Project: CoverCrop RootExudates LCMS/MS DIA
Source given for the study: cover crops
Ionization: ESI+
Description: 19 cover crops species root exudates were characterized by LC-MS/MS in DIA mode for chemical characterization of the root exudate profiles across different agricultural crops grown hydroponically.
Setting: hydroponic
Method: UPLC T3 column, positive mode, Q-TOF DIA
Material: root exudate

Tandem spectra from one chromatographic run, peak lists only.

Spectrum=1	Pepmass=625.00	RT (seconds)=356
84.9603 36; 112.1122 14; 114.0917 42; 201.0469 27; 244.2058 15; 252.1761 30; 279.0940 29; 363.1422 15; 464.2586 45; 464.7616 18
486.2714 33; 486.7732 15; 507.3134 15; 519.2792 20; 557.1635 100; 558.1671 24; 575.8932 21; 576.3938 15
//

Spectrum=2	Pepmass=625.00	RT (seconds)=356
84.9599 29; 114.0917 30; 149.0236 12; 201.0466 22; 244.2069 11; 252.1750 21; 279.0941 21; 363.1426 11; 464.2582 14; 486.2718 35
486.7737 19; 507.3153 12; 519.2783 19; 526.3634 12; 557.1632 100; 558.1661 25; 575.8924 17; 576.3933 13
//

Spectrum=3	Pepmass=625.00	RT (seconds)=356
84.9601 21; 114.0919 24; 149.0243 9; 201.0467 14; 252.1748 13; 256.2064 8; 279.0941 15; 347.2701 11; 363.1435 10; 486.2725 26
486.7738 11; 507.3148 8; 519.2787 17; 519.8444 7; 557.1635 100; 558.1672 26; 575.8939 13; 576.3915 9
//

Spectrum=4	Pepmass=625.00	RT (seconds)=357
84.9601 14; 114.0919 16; 201.0472 10; 240.1754 6; 244.2063 6; 252.1750 9; 256.2067 7; 279.0936 11; 347.2699 8; 363.1427 8
475.2507 6; 486.2721 13; 507.3157 6; 519.2778 12; 557.1633 100; 558.1664 26; 575.8917 7; 576.3920 6
//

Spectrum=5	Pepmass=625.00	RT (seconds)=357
84.9601 12; 114.0918 13; 201.0476 9; 240.1756 5; 252.1755 7; 256.2071 6; 279.0941 9; 347.2704 5; 363.1431 6; 475.2520 5
486.2725 6; 507.3135 5; 519.2785 10; 557.1636 100; 558.1667 26; 559.1680 5; 575.8934 5; 576.3922 5
//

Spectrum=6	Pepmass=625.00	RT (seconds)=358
84.9599 13; 114.0914 15; 201.0473 10; 240.1755 5; 252.1749 7; 254.1909 10; 256.2061 7; 279.0940 11; 363.1433 7; 389.2501 6
475.2514 7; 486.2721 6; 507.3144 5; 519.2767 8; 557.1633 100; 558.1664 26; 575.8937 5; 576.3902 6
//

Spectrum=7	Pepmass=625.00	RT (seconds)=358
84.9604 22; 114.0921 23; 201.0468 15; 244.2067 9; 252.1754 11; 254.1918 20; 256.2062 10; 279.0946 15; 363.1427 7; 389.2527 11
475.2523 8; 486.2719 13; 513.1389 8; 519.2801 9; 557.1639 100; 558.1667 27; 563.3051 11; 576.3895 9
//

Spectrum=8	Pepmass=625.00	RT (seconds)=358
84.9603 42; 114.0921 48; 201.0472 30; 244.2064 21; 252.1762 26; 254.1922 43; 256.2068 25; 279.0943 31; 366.2251 17; 389.2520 25
486.2726 51; 486.7745 25; 513.1374 24; 551.3429 17; 557.1640 100; 558.1678 23; 563.3052 34; 576.3872 17
//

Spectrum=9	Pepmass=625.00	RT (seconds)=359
84.9599 49; 114.0918 54; 201.0471 34; 244.2065 21; 252.1760 34; 254.1915 38; 256.2064 31; 279.0937 36; 366.2261 40; 389.2519 31
486.2721 100; 486.7754 47; 513.1373 32; 551.3413 23; 557.1631 48; 563.3033 46; 576.3875 21; 582.9072 22
//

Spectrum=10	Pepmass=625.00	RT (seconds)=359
84.9601 31; 114.0919 35; 152.1070 13; 201.0474 24; 252.1760 27; 254.1924 19; 256.2061 19; 279.0937 24; 366.2251 36; 389.2520 23
486.2722 100; 486.7743 45; 487.2737 15; 513.1389 18; 551.3400 14; 563.3045 33; 576.3870 15; 582.9048 15
//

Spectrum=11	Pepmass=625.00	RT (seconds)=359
84.9602 25; 114.0921 28; 152.1076 12; 201.0469 17; 252.1759 23; 254.1917 11; 256.2061 15; 279.0942 19; 349.1953 11; 366.2250 36
389.2511 30; 486.2724 100; 486.7747 45; 487.2762 14; 551.3400 11; 563.3045 27; 576.3852 14; 582.9053 14
//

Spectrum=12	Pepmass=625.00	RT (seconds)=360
84.9603 26; 114.0918 29; 201.0473 21; 252.1760 27; 254.1914 11; 256.2060 16; 279.0944 20; 366.2254 32; 367.2230 10; 389.2505 40
486.2728 100; 486.7752 47; 487.2737 14; 519.2786 13; 551.3390 11; 563.3036 28; 576.3857 17; 582.9054 14
//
